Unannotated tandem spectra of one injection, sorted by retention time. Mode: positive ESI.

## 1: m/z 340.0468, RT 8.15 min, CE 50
m/z	Rel. Int.
50.4768	528
64.6899	513
110.0711	2305
181.1337	869
228.4105	10000
228.4424	1343
268.5373	470
304.5500	588

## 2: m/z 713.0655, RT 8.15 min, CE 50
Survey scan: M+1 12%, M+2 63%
m/z	Rel. Int.
111.5547	1912
176.1293	1904
228.4225	10000
234.8460	1953

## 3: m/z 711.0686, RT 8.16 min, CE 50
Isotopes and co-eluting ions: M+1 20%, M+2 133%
m/z	Rel. Int.
86.3607	1527
87.0656	1206
95.1385	1407
228.4104	10000
239.6128	1398
370.9997	1385

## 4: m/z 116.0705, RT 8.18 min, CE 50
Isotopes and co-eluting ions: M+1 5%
m/z	Rel. Int.
70.0650	10000
116.0705	2045

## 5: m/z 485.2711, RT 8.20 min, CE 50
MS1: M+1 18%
m/z	Rel. Int.
70.0650	4102
84.0808	10000
141.1010	4514
170.9037	2734
184.0578	2722
211.1080	9771
314.7234	3958
326.1260	3081
338.9092	2581

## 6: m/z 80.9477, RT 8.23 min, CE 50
m/z	Rel. Int.
73.6199	155
80.9477	10000

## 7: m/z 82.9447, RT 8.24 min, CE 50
m/z	Rel. Int.
68.8374	313
70.5248	319
82.9448	10000

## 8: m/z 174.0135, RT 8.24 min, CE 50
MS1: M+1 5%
m/z	Rel. Int.
57.4998	2081
60.0329	1877
60.9973	2030
174.0136	10000

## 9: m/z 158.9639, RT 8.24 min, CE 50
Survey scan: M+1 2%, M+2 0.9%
m/z	Rel. Int.
46.9868	204
52.2832	133
63.2225	132
90.9765	10000
94.8167	161
106.2923	147
108.3215	136

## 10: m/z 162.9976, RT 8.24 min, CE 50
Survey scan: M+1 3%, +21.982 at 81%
m/z	Rel. Int.
52.1881	682
55.9692	685
62.9816	10000
77.4099	689
162.9980	2125

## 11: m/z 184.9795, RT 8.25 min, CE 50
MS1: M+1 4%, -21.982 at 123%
m/z	Rel. Int.
61.0162	1110
62.9817	10000
94.0791	931
184.9798	7993

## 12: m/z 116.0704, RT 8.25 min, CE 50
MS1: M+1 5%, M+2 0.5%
m/z	Rel. Int.
70.0650	10000
116.0705	2202

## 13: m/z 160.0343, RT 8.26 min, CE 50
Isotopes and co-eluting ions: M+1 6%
m/z	Rel. Int.
90.9768	1143
91.9800	1649
121.9911	658
160.0343	10000

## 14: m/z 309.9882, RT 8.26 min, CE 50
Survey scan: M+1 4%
m/z	Rel. Int.
82.0777	499
90.9771	905
174.0135	10000
195.9965	1989

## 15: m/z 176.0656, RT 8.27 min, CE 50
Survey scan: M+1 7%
m/z	Rel. Int.
52.3310	1542
65.8702	1666
67.1552	1761
74.7161	1711
88.7162	1664
94.6337	1781
123.4349	1595
153.8901	1527
162.6865	1638
176.0656	10000

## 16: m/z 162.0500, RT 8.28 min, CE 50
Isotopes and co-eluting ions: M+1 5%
m/z	Rel. Int.
48.9811	1853
55.5202	2074
69.1655	2489
101.2053	2201
162.0511	10000

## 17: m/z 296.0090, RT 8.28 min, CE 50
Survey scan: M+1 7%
m/z	Rel. Int.
83.2479	585
160.0345	10000
197.1517	556
228.4070	4653
228.4389	1315
238.1336	518

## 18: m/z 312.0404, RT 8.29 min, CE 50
m/z	Rel. Int.
60.4950	928
88.7928	1047
105.9563	1014
107.8761	941
132.5971	911
176.0659	10000
208.7064	920
228.4017	3430
228.4344	2452

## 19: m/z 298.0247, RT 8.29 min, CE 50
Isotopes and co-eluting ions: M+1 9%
m/z	Rel. Int.
52.7399	1296
54.5943	1198
55.7811	1339
162.0503	10000
228.4130	2253

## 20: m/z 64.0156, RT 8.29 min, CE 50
m/z	Rel. Int.
40.2598	7476
40.5857	7827
41.5852	8374
41.5905	8315
41.9213	7417
42.0272	7188
44.6426	7461
45.8838	8711
49.2241	7383
50.0813	7759
50.1767	8726
50.6348	7500
53.1385	8110
57.5827	8032
58.4910	8340
60.9304	10000
61.6826	7622

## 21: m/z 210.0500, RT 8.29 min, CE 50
m/z	Rel. Int.
60.7567	2192
72.1093	2278
80.6667	2551
210.0506	10000

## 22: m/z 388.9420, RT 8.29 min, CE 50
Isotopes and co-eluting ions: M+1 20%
m/z	Rel. Int.
50.3781	1849
54.4079	1874
59.4797	1876
100.6853	1625
184.9795	10000
213.5488	1971
225.9781	1809
228.3776	2979
228.4299	5869
286.9599	2091
315.3968	2153

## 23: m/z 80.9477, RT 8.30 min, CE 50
m/z	Rel. Int.
45.1359	122
66.1528	125
74.7165	100
80.9477	10000

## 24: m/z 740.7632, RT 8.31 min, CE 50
m/z	Rel. Int.
80.9477	10000
90.9767	4631
206.8941	1400
216.9221	7485

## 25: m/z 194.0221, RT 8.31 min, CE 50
m/z	Rel. Int.
62.9520	7153
173.9697	5967
186.2171	6704
189.2238	6274
194.0219	10000

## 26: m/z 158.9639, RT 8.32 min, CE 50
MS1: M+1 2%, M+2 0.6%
m/z	Rel. Int.
43.8194	181
54.7427	206
90.9765	10000
91.3240	181
119.2518	212

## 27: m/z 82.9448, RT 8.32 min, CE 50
m/z	Rel. Int.
45.5840	383
46.4593	463
58.6492	347
59.0111	382
82.9449	10000

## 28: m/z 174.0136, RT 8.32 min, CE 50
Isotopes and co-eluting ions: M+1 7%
m/z	Rel. Int.
55.0637	4036
70.5560	4661
111.7415	4382
119.5962	4167
141.0754	5903
174.0141	10000

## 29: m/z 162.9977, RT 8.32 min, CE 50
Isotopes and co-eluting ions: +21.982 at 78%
m/z	Rel. Int.
40.6303	3042
44.6983	2693
54.7178	3032
56.5486	3062
62.9818	10000
65.0894	2744
89.2127	3010
118.9926	2969

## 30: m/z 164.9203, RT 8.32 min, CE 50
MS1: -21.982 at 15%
m/z	Rel. Int.
95.0492	10000
119.0497	3521
123.0446	8052
127.8722	2913
164.9204	6514

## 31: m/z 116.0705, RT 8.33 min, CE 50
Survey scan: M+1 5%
m/z	Rel. Int.
70.0650	10000
116.0706	2020

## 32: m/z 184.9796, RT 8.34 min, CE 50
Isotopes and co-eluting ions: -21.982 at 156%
m/z	Rel. Int.
62.9817	10000
72.0807	4980
99.2600	5103
102.9713	5283
108.5993	4746
109.3851	5195
122.4839	5649

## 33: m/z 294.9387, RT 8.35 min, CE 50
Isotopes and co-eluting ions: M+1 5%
m/z	Rel. Int.
62.8625	1014
90.7869	1067
90.9766	4976
115.8484	947
136.0762	1122
139.4279	912
228.4023	10000
228.4348	7314

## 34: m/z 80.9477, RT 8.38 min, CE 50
m/z	Rel. Int.
56.9211	118
58.2802	129
59.8527	140
65.6573	120
75.5601	127
78.1626	136
80.9477	10000

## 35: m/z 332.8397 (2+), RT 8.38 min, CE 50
m/z	Rel. Int.
80.9477	5244
91.0542	10000
93.9383	632
108.1281	622
121.4898	645
160.4881	654
228.4179	4653
240.2696	2448
604.2066	862

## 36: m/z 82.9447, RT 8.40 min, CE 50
m/z	Rel. Int.
42.0337	191
73.0720	178
82.9448	10000

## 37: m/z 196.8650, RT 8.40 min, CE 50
m/z	Rel. Int.
70.0652	823
80.9478	10000
98.0601	896
121.1380	559

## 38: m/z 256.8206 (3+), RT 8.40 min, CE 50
m/z	Rel. Int.
80.9477	10000
82.9448	2893
98.0597	399
98.0964	663
138.9071	356
142.3035	285
224.9127	296
228.4176	1236

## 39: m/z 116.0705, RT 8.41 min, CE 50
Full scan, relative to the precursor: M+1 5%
m/z	Rel. Int.
70.0651	10000
116.0706	2031

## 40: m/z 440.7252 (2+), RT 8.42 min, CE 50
m/z	Rel. Int.
94.2272	1256
131.6733	1263
132.8925	1083
146.5962	1224
176.5058	1271
228.3983	5122
228.4309	10000
228.5694	1292
245.1140	1926
284.3443	1354
457.6060	1348

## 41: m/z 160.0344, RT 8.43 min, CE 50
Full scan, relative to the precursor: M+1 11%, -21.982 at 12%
m/z	Rel. Int.
64.6349	2991
114.0934	2798
134.3886	3010
160.0351	10000

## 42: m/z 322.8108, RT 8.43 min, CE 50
m/z	Rel. Int.
64.3928	1138
80.9478	2917
98.0020	913
190.0764	984
228.3979	4741
228.4302	10000

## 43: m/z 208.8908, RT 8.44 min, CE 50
m/z	Rel. Int.
70.0651	7734
80.9479	10000
82.9447	9507
84.0443	3794
125.0707	2715

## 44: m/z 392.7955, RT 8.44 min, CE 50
m/z	Rel. Int.
50.8349	784
52.3410	678
60.5877	795
61.3795	674
67.3449	749
80.9476	7148
82.9450	2198
99.5837	706
143.8361	725
145.4145	721
145.4294	878
228.4174	10000

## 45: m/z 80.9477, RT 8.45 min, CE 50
m/z	Rel. Int.
70.7715	139
77.4827	126
80.9477	10000

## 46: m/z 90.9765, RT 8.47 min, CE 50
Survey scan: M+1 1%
m/z	Rel. Int.
88.0373	10000

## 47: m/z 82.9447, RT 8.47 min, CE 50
m/z	Rel. Int.
42.0338	707
55.3007	634
82.9447	10000

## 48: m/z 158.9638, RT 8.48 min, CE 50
m/z	Rel. Int.
47.1560	1840
81.9077	2074
90.9767	10000

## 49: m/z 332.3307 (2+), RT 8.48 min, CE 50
m/z	Rel. Int.
78.1087	226
91.0541	10000
96.2364	273
110.5962	221
125.0748	230
228.3993	886
228.4324	1199
240.2679	2307
332.3308	5215

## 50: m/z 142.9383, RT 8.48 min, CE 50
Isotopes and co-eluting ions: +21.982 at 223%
m/z	Rel. Int.
41.3857	6626
48.6240	6953
86.0963	10000

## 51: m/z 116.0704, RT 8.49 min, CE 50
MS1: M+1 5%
m/z	Rel. Int.
70.0650	10000
116.0705	2207

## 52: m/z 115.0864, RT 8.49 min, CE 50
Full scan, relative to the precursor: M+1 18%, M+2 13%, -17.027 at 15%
m/z	Rel. Int.
62.0791	237
70.0650	10000
97.0763	261
115.0866	828

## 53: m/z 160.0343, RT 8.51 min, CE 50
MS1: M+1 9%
m/z	Rel. Int.
43.1059	3965
87.9480	5107
95.7702	4590
110.5853	4482
160.0347	10000

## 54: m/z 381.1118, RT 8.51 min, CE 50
m/z	Rel. Int.
121.1543	883
214.8965	991
232.0793	1119
268.1627	1758
313.0775	1925
313.1238	10000

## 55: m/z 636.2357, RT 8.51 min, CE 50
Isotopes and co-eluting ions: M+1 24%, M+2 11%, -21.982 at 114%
m/z	Rel. Int.
432.6731	2313
445.2574	2164
460.9459	2556
636.2333	10000

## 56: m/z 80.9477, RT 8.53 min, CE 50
m/z	Rel. Int.
49.3357	1290
54.0338	2678
74.3572	1478
80.9479	10000

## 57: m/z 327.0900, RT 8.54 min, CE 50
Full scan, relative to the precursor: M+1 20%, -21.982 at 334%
m/z	Rel. Int.
62.9816	10000
118.9110	1965
176.0665	3528
195.9969	3440
327.0879	4807

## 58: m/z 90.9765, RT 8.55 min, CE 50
m/z	Rel. Int.
40.5018	9185
53.8149	9194
56.1729	10000

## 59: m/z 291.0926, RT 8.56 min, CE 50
m/z	Rel. Int.
70.0646	425
98.0961	1381
102.8953	238
132.0533	730
133.0374	563
154.0840	1086
164.9214	609
176.0652	2686
176.1971	247
178.0586	10000
247.8643	273

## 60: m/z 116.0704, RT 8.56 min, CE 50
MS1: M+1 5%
m/z	Rel. Int.
70.0650	10000
116.0705	2097

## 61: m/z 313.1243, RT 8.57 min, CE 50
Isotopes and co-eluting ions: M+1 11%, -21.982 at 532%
m/z	Rel. Int.
62.9818	3696
165.1000	2874
176.0661	1428
232.0774	1741
313.1241	10000

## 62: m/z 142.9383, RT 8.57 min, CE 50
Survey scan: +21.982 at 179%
m/z	Rel. Int.
41.9034	6523
56.9680	5254
72.0806	6128
86.0965	10000

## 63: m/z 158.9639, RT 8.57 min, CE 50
m/z	Rel. Int.
50.0402	4241
55.0932	4780
76.2346	4280
90.9765	10000

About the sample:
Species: Escherichia coli
Mass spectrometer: Thermo Orbitrap Exploris 240
Strain: clinical isolate
Time: 4 h
Dose: 4x MIC
Material: culture supernatant
Dataset: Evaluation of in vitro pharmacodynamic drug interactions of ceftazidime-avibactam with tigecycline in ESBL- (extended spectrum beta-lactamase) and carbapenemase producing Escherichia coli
